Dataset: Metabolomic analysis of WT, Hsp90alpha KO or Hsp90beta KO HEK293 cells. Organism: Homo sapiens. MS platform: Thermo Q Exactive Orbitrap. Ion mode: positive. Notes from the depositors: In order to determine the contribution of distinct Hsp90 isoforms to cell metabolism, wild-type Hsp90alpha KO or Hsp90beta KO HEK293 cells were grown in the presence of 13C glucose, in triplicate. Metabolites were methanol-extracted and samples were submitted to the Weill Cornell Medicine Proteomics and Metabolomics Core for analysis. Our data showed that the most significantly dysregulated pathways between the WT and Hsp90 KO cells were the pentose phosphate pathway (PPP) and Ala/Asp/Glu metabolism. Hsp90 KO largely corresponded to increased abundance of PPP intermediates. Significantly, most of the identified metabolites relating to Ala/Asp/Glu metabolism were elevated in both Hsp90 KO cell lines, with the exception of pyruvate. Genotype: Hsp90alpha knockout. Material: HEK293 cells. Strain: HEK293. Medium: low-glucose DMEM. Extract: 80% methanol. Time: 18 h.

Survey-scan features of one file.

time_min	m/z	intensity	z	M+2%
12.23	433.053	1.8e6	-	-
12.23	625.115	5.8e5	1	13
12.23	614.108	4.9e5	-	-
12.25	391.147	1.2e6	1	4
12.25	613.105	7.3e5	-	-
12.25	249.054	5.6e5	1	6
12.29	204.087	1.3e7	1	1
12.29	186.076	3.9e6	1	-
12.29	210.107	3.3e6	1	9
12.29	138.055	1.6e6	1	-
12.29	192.096	1.0e6	-	-
12.29	168.065	5.2e5	-	-
12.29	126.055	4.5e5	1	-
12.29	706.065	4.1e5	1	12
12.31	144.065	6.9e5	1	-
12.35	248.087	5.2e5	1	-
12.37	191.066	1.7e6	1	2
12.41	416.860	9.0e5	1	3
12.41	196.961	4.9e5	-	-
12.45	192.032	4.1e6	1	4
12.45	195.042	1.8e6	1	5
12.45	81.045	7.5e5	-	-
12.47	136.062	1.1e6	1	-
12.47	146.027	4.7e5	-	-
12.49	433.887	4.6e5	-	-
12.57	249.046	5.0e5	-	-
12.59	291.130	7.6e5	1	8
12.59	438.842	4.5e5	-	-
12.63	108.081	8.4e5	-	-
12.63	410.122	4.7e5	1	-
12.67	243.074	1.3e6	1	-
12.69	74.096	6.9e5	-	-
12.69	267.057	4.2e5	-	-
12.80	102.128	5.3e6	1	-
12.80	118.086	6.2e5	-	-
12.90	316.133	6.8e6	1	10
12.90	310.113	1.6e6	1	11
12.92	186.016	1.8e6	1	2
12.92	189.026	4.4e5	-	-
13.03	369.249	4.6e5	1	-
13.05	529.986	5.5e5	1	8
13.11	181.028	1.9e6	-	-
13.17	181.028	2.1e6	-	-
13.17	212.095	1.4e6	-	-
13.17	511.013	1.3e6	-	-
13.17	570.998	1.0e6	1	16
13.19	508.003	2.2e7	1	9
13.19	513.019	6.1e6	1	6
13.19	222.055	1.4e6	1	-
13.19	525.029	1.4e6	1	9
13.19	512.016	8.1e5	-	-
13.19	590.108	7.4e5	1	-
13.19	595.125	7.2e5	1	8
13.21	136.062	2.2e6	1	1
13.21	189.160	5.1e5	1	-
13.27	132.102	6.8e5	-	-
13.27	280.113	5.3e5	1	14
13.39	427.052	1.8e6	1	5
13.39	405.009	1.0e6	1	21
13.39	410.026	8.5e5	1	5
13.39	277.103	4.6e5	1	-
13.41	422.035	2.0e6	1	21
13.50	340.081	7.9e5	1	4
13.68	83.060	1.5e6	-	-
13.68	409.042	5.5e5	1	5
13.71	613.159	1.0e7	1	10
13.71	404.025	1.3e6	1	11
13.79	635.141	7.4e5	1	9
13.85	102.128	5.1e6	-	-
13.87	248.076	1.3e6	1	10
13.96	102.128	5.3e6	-	-
14.04	277.103	8.0e5	1	8
14.06	305.098	5.7e6	1	2
14.06	327.079	2.0e6	1	3
14.06	148.060	1.4e6	-	-
14.06	631.170	7.4e5	1	9
14.15	102.128	5.4e6	-	-
14.15	133.097	2.2e6	1	-
14.15	116.071	6.3e5	1	-
14.21	263.087	2.9e6	1	4
14.21	245.077	6.6e5	1	4
14.21	285.069	6.0e5	1	5
14.32	249.071	1.6e6	1	2
14.40	449.048	4.5e5	1	7
14.42	444.031	5.5e5	-	-
14.44	507.019	4.7e6	1	6
14.44	489.992	2.1e6	1	7
14.46	502.002	5.2e6	1	23
14.46	484.975	2.6e6	1	21
14.46	181.028	1.2e6	1	-
14.46	505.012	9.1e5	-	-
14.46	222.055	7.6e5	1	-
14.46	506.015	5.7e5	-	-
14.46	487.985	4.5e5	-	-
14.61	102.128	5.5e6	1	-
14.67	483.991	2.9e6	1	12
14.67	489.008	1.2e6	1	6
14.92	102.128	6.0e6	-	-
15.18	147.113	3.1e7	1	1
15.18	130.086	1.1e7	1	-
15.18	169.095	7.4e5	1	-
15.18	129.102	7.3e5	1	-
15.18	84.081	4.6e5	-	-
15.20	102.128	6.2e6	-	-
15.20	148.116	2.2e6	1	-
15.20	74.096	7.9e5	-	-
15.22	424.101	1.3e6	1	10
15.22	118.086	5.6e5	-	-
15.47	523.997	1.6e6	1	19
15.47	529.014	1.3e6	1	6
15.60	102.128	5.8e6	-	-
15.66	81.045	5.0e5	-	-
15.68	102.128	6.1e6	1	-
15.70	175.119	3.6e7	1	-
15.70	163.133	2.0e6	-	-
15.70	197.101	8.9e5	1	-
15.70	176.116	5.3e5	1	-
15.87	598.067	4.9e5	1	8
15.94	102.128	6.4e6	-	-
16.02	250.038	4.2e5	1	9
16.07	102.128	6.3e6	-	-
16.31	74.096	7.5e5	-	-
16.55	102.128	7.0e6	-	-
16.66	74.096	8.1e5	-	-
16.77	142.948	8.2e5	-	-
16.79	164.930	4.2e5	-	-
16.96	80.049	9.0e5	-	-
17.03	74.096	8.7e5	-	-
17.07	322.076	8.0e6	1	5
17.07	344.058	4.1e6	1	5
17.07	130.159	3.8e6	-	-
17.07	665.128	9.4e5	1	14
17.07	304.066	4.6e5	1	6
17.13	366.040	6.0e5	1	6
17.24	102.128	7.4e6	-	-
17.33	108.081	1.1e6	1	-
17.35	88.112	6.0e5	-	-
17.35	103.131	5.2e5	-	-
17.44	102.128	7.2e6	1	-
17.46	142.948	8.0e5	-	-
17.46	164.930	5.0e5	-	-
17.46	128.953	4.3e5	-	-
19.84	98.071	4.3e5	-	-
20.00	124.087	6.9e7	1	-
20.00	149.082	6.8e6	1	-
20.00	135.079	6.1e6	1	2
20.00	166.109	2.6e6	1	-
20.00	179.092	2.5e6	1	-
20.00	176.105	2.5e6	1	-
20.00	111.079	2.3e6	1	-
20.00	94.052	2.1e6	1	-
20.00	178.108	1.8e6	1	-
20.00	161.082	1.8e6	1	-
20.00	167.093	1.6e6	1	-
20.00	371.315	1.6e6	1	3
20.00	112.063	1.0e6	-	-
20.00	125.082	8.9e5	1	-
20.00	163.098	8.6e5	-	-
20.00	125.084	7.5e5	1	-
20.00	85.040	7.2e5	-	-
20.00	202.108	6.8e5	1	-
20.00	153.089	6.7e5	1	-
20.00	152.105	6.5e5	1	-
20.00	126.066	6.1e5	1	29
20.00	196.119	4.6e5	1	-
20.09	98.071	8.2e6	1	2
20.09	123.079	6.9e6	-	-
20.09	81.045	1.7e6	1	-
20.09	99.079	1.6e6	1	-
20.09	100.063	1.5e6	1	-
20.09	83.060	1.3e6	1	1
20.09	82.052	1.1e6	1	-
20.09	103.086	1.0e6	-	-
20.09	85.040	9.7e5	-	-
20.09	99.055	8.8e5	-	-
20.09	101.071	8.7e5	-	-
20.09	102.055	5.4e5	1	-
20.09	102.128	5.2e5	-	-
20.09	89.071	4.9e5	-	-
20.09	97.063	4.7e5	1	-
20.11	85.076	1.7e6	-	-
20.11	87.092	1.6e6	-	-
20.11	74.060	5.2e5	1	-
20.11	88.076	4.1e5	-	-
20.11	111.092	4.1e5	-	-
20.17	125.090	5.5e6	1	6
20.17	111.079	1.9e6	-	-
20.17	163.133	1.4e6	1	-
20.17	140.082	1.4e6	-	-
20.17	137.082	1.1e6	-	-
20.17	130.050	7.5e5	-	-
20.17	197.001	7.4e5	-	-
20.17	126.102	6.2e5	1	9
20.17	139.074	6.1e5	-	-
20.17	126.066	5.9e5	-	-
20.17	98.047	5.6e5	-	-
20.17	84.056	5.5e5	-	-
20.17	155.974	5.2e5	-	-
20.17	114.091	4.8e5	1	-
20.17	72.068	4.8e5	-	-
20.17	156.077	4.2e5	1	13
20.38	124.087	4.9e7	-	-
